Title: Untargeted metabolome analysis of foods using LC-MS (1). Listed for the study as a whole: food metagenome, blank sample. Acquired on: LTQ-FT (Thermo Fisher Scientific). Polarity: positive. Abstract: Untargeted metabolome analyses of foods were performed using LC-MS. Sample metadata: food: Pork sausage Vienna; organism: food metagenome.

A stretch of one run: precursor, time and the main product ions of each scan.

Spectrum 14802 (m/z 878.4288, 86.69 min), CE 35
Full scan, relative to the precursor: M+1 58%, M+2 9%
(542.345, 100)
(860.481, 56)
(859.502, 53)
(585.612, 49)
(736.742, 48)
(779.950, 45)
(797.497, 44)
(826.378, 41)
(524.401, 40)
(558.196, 31)
(360.940, 28)
(718.354, 23)
(496.326, 21)
(781.003, 21)
(750.606, 20)
(793.435, 20)
(370.346, 20)
(706.734, 20)
(520.316, 17)
(506.289, 17)
(754.179, 15)
(594.359, 14)
(483.364, 13)
(840.256, 12)
(669.341, 12)
(424.242, 10)
(426.387, 9)
(336.886, 7)

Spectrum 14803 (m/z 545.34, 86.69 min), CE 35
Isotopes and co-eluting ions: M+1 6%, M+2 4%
(526.413, 100)
(527.492, 30)
(184.019, 15)
(484.123, 3)
(485.212, 2)

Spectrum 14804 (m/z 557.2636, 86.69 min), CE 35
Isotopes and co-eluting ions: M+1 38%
(472.316, 100)
(486.228, 89)
(286.232, 3)
(458.315, 2)
(272.160, 2)

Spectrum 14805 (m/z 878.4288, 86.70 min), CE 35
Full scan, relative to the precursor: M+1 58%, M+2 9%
(542.214, 100)
(524.377, 43)
(780.601, 41)
(861.230, 36)
(629.939, 31)
(781.341, 30)
(856.027, 28)
(606.884, 27)
(502.591, 24)
(504.056, 24)
(519.865, 22)
(749.191, 22)
(459.220, 22)
(410.112, 22)
(676.717, 18)
(342.304, 17)
(583.765, 15)
(720.278, 15)
(355.323, 13)
(708.392, 11)
(736.232, 11)
(678.726, 8)
(520.653, 8)
(679.393, 6)
(692.598, 5)
(529.127, 4)
(593.240, 3)

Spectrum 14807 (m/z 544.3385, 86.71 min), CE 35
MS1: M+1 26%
(526.438, 100)
(527.418, 36)
(183.963, 18)
(485.201, 6)

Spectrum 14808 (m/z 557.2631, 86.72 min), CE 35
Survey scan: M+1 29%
(472.226, 100)
(486.280, 89)
(272.241, 3)
(286.222, 3)

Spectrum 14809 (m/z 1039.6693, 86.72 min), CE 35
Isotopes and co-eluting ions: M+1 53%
(520.308, 100)
(502.493, 34)
(703.284, 11)
(534.454, 8)
(980.446, 4)

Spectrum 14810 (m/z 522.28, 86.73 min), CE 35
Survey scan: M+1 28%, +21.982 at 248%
(504.298, 100)
(503.447, 73)
(184.024, 39)
(337.409, 16)
(185.020, 15)
(417.174, 5)
(185.965, 3)
(263.227, 3)

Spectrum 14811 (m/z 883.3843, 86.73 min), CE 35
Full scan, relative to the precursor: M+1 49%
(454.117, 100)
(453.199, 84)
(866.899, 26)
(691.473, 21)
(852.245, 20)
(795.140, 9)
(393.059, 9)
(545.269, 8)
(451.152, 7)
(544.118, 6)
(807.684, 5)
(495.103, 5)
(394.232, 3)
(524.364, 3)
(778.525, 2)

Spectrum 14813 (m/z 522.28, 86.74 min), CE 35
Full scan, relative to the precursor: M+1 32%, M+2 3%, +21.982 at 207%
(503.590, 100)
(504.372, 89)
(184.025, 45)
(337.295, 17)
(185.043, 13)
(263.166, 6)
(417.222, 6)

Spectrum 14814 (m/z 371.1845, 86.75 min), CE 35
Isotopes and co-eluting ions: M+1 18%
(193.025, 100)
(353.388, 4)

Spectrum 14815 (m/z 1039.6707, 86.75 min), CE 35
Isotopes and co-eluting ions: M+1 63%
(520.373, 100)
(502.418, 37)
(703.427, 24)
(534.235, 11)
(443.311, 4)
(644.429, 3)
(980.911, 3)

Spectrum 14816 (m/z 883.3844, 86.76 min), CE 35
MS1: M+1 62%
(453.239, 100)
(454.044, 72)
(839.536, 39)
(612.358, 31)
(724.869, 22)
(394.390, 20)
(809.154, 19)
(708.374, 14)
(771.424, 13)
(541.201, 13)
(866.064, 9)
(798.488, 8)
(823.101, 6)
(782.792, 5)
(753.329, 4)
(498.141, 3)
(454.683, 2)

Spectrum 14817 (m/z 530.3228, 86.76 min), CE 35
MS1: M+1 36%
(389.338, 100)
(512.240, 4)

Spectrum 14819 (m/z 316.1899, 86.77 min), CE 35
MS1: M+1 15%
(231.035, 100)
(213.119, 56)
(134.999, 26)
(194.068, 22)
(201.005, 6)
(189.176, 4)
(286.290, 4)
(187.107, 3)
(168.108, 3)
(183.083, 2)

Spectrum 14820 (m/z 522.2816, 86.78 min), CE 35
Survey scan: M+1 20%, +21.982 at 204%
(504.345, 100)
(503.424, 95)
(184.018, 46)
(337.323, 13)
(185.013, 11)
(417.233, 5)
(263.202, 4)
(186.017, 4)

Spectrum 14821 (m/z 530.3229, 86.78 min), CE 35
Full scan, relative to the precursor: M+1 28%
(389.338, 100)
(512.346, 4)

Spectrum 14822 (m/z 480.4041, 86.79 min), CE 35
(339.397, 100)
(462.253, 8)
(301.276, 8)
(319.147, 4)
(235.214, 4)
(255.091, 3)
(231.191, 3)
(269.164, 3)
(175.128, 3)
(165.097, 3)
(146.853, 3)
(203.190, 3)
(226.851, 2)
(283.148, 2)
(217.226, 2)

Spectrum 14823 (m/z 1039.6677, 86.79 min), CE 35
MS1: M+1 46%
(520.325, 100)
(502.361, 27)
(703.327, 13)
(980.722, 3)
(1022.131, 3)

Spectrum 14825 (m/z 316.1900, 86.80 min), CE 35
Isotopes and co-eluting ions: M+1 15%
(231.134, 100)
(213.058, 47)
(194.092, 28)
(135.022, 18)
(201.103, 8)
(187.094, 7)
(286.329, 4)
(168.155, 3)
(203.021, 2)
(183.109, 2)
(124.107, 2)

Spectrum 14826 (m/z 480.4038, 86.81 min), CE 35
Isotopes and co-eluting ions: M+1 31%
(339.375, 100)
(462.308, 10)
(175.126, 7)
(189.133, 7)
(269.054, 6)
(297.254, 6)
(161.095, 5)
(245.030, 5)
(231.222, 5)
(179.217, 5)
(337.377, 4)
(249.119, 4)
(255.145, 3)
(219.121, 3)
(235.043, 3)
(162.930, 3)
(420.405, 3)
(470.949, 3)
(217.157, 3)
(153.072, 3)
(241.145, 2)
(323.232, 2)
(180.963, 2)
(191.065, 2)
(253.123, 2)
(283.106, 2)

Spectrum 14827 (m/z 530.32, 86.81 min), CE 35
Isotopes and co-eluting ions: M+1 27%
(389.346, 100)
(512.290, 4)

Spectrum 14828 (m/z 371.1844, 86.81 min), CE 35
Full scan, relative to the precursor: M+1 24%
(193.115, 100)
(353.294, 6)
(352.139, 2)

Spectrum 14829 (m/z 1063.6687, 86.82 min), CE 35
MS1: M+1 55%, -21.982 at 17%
(544.391, 100)
(526.300, 33)
(520.305, 31)
(623.364, 14)
(558.568, 12)
(502.470, 12)
(727.383, 11)
(542.404, 9)

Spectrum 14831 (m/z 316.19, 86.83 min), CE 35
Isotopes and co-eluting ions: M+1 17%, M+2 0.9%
(231.146, 100)
(213.025, 45)
(134.989, 22)
(194.102, 20)
(201.040, 10)
(187.079, 5)
(188.965, 5)
(286.290, 4)
(168.081, 2)
(183.029, 2)

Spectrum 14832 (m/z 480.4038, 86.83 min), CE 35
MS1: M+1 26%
(339.415, 100)
(301.257, 15)
(462.236, 15)
(295.256, 8)
(269.202, 8)
(217.216, 8)
(325.191, 8)
(309.280, 8)
(241.100, 7)
(177.092, 7)
(282.973, 7)
(255.181, 6)
(165.197, 6)
(147.026, 5)
(205.206, 5)
(148.956, 5)
(281.289, 5)
(207.074, 5)
(161.161, 5)
(193.046, 4)
(227.149, 3)
(150.980, 3)
(191.179, 3)
(296.948, 3)
(237.172, 3)
(351.138, 3)
(235.182, 3)
(239.263, 2)

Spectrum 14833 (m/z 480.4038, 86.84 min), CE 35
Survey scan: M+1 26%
(340.362, 100)
(301.366, 47)
(302.360, 39)
(283.147, 30)
(213.152, 29)
(241.295, 28)
(203.204, 27)
(463.376, 27)
(269.178, 27)
(193.124, 26)
(309.091, 20)
(221.220, 20)
(189.141, 20)
(177.130, 19)
(339.135, 19)
(320.359, 19)
(148.998, 18)
(231.196, 17)
(295.198, 17)
(179.096, 16)
(157.070, 14)
(250.229, 14)
(281.001, 13)
(223.073, 12)
(195.140, 12)
(175.123, 12)
(181.116, 12)
(337.239, 12)

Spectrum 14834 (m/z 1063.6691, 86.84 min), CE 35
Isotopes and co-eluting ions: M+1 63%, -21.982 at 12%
(544.341, 100)
(520.372, 51)
(526.517, 30)
(502.453, 24)
(534.467, 9)
(558.472, 8)
(727.457, 7)
(623.321, 6)
(1004.557, 5)

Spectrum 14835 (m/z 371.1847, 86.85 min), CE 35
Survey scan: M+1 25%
(193.091, 100)
(353.304, 6)
(132.992, 4)
(342.990, 3)
(354.058, 3)
(150.170, 2)
(210.255, 2)

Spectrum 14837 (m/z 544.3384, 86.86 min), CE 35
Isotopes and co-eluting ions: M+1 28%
(526.482, 100)
(184.042, 14)
(484.152, 9)

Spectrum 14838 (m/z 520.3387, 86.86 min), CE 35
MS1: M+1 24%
(502.542, 100)
(184.107, 72)

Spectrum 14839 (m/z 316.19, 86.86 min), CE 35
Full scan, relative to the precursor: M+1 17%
(232.020, 100)
(214.135, 56)
(231.028, 46)
(213.104, 29)
(135.063, 23)
(195.158, 21)
(136.038, 14)
(194.131, 10)
(202.182, 10)
(287.318, 7)
(201.143, 6)
(188.045, 6)
(184.102, 5)
(299.215, 4)
(187.039, 3)
(183.190, 3)
(190.086, 2)
(168.015, 2)
(189.150, 2)

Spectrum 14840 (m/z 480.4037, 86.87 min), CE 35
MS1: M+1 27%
(340.356, 100)
(319.380, 93)
(301.336, 92)
(320.346, 84)
(175.063, 66)
(203.157, 49)
(255.154, 48)
(161.113, 46)
(297.323, 46)
(311.170, 44)
(189.206, 42)
(179.183, 40)
(337.397, 36)
(283.184, 35)
(241.133, 33)
(205.078, 32)
(281.211, 29)
(269.220, 28)
(175.825, 25)
(435.518, 24)
(325.261, 23)
(231.174, 22)
(437.402, 22)
(249.292, 22)
(193.127, 21)
(235.037, 21)
(137.177, 20)
(156.886, 20)

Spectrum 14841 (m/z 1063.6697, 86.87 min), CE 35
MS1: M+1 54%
(544.390, 100)
(520.344, 81)
(897.505, 23)
(502.478, 23)
(623.385, 15)
(727.260, 9)
(526.392, 8)
(558.005, 8)
(558.686, 5)
(1004.625, 5)
(534.399, 4)
(543.086, 3)
(802.494, 3)

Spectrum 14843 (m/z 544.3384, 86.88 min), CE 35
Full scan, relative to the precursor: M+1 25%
(526.421, 100)
(183.987, 13)
(484.217, 9)

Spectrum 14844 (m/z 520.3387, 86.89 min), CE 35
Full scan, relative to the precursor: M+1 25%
(502.485, 100)
(184.067, 60)

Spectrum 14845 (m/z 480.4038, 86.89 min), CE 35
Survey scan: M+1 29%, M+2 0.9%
(319.329, 100)
(301.308, 76)
(340.345, 45)
(269.108, 44)
(241.092, 43)
(189.159, 42)
(255.196, 38)
(175.067, 34)
(193.116, 32)
(297.314, 29)
(217.137, 29)
(207.215, 26)
(283.102, 26)
(156.941, 25)
(337.158, 25)
(462.976, 23)
(205.188, 22)
(144.088, 22)
(165.128, 21)
(231.003, 21)
(161.079, 21)
(320.400, 21)
(309.353, 20)
(339.275, 20)
(295.129, 20)
(167.020, 19)
(281.139, 19)
(179.100, 18)

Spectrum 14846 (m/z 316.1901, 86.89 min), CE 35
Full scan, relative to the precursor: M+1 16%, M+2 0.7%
(232.053, 100)
(231.038, 56)
(214.134, 41)
(213.167, 24)
(135.055, 19)
(195.192, 18)
(136.018, 15)
(194.170, 12)
(202.172, 8)
(189.179, 5)
(190.160, 5)
(204.127, 4)
(201.053, 3)
(287.225, 3)
(186.962, 3)
(186.073, 2)
(188.150, 2)
(148.969, 2)

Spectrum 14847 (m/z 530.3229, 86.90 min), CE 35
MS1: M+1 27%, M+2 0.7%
(389.355, 100)
(390.339, 67)
(512.273, 7)
(513.356, 4)

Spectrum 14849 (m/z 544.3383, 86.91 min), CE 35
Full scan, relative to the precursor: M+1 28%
(526.478, 100)
(184.059, 13)
(484.087, 4)

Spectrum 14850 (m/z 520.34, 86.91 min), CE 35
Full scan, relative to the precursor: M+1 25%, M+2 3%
(502.436, 100)
(184.074, 74)

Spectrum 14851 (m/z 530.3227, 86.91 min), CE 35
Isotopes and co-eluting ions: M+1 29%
(389.356, 100)
(390.440, 93)
(512.253, 7)
(513.354, 7)

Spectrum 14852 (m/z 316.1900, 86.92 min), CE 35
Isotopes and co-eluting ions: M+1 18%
(232.178, 100)
(231.041, 59)
(214.137, 48)
(135.041, 28)
(213.087, 22)
(195.108, 19)
(194.185, 14)
(136.008, 13)
(186.993, 6)
(201.075, 5)
(202.167, 5)
(188.110, 4)
(287.343, 4)
(112.052, 3)

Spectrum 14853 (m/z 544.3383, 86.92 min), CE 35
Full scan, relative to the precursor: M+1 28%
(527.395, 100)
(528.425, 36)
(184.008, 13)
(185.052, 4)

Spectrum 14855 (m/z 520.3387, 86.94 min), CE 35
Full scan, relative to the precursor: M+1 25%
(502.410, 100)
(184.071, 63)
(503.433, 34)
(185.054, 3)

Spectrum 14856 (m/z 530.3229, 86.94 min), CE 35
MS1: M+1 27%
(389.299, 100)
(390.304, 61)
(512.286, 8)
(513.367, 4)

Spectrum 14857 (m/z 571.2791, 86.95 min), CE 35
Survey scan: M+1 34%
(486.240, 100)
(286.150, 3)
(449.400, 3)

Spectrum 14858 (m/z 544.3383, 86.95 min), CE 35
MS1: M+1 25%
(527.399, 100)
(528.500, 36)
(184.076, 15)
(185.014, 4)
(441.302, 2)

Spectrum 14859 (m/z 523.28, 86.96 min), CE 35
(505.250, 100)
(504.421, 61)
(338.361, 20)
(264.326, 7)
(183.930, 5)
(418.140, 4)
(337.277, 4)
(505.892, 3)
(185.138, 3)
(514.291, 2)

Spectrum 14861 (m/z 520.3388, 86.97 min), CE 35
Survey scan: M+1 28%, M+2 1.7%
(502.394, 100)
(184.076, 62)
(503.517, 36)
(185.017, 5)

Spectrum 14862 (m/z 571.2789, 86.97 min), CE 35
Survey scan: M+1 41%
(486.220, 100)
(449.305, 3)
(286.230, 3)
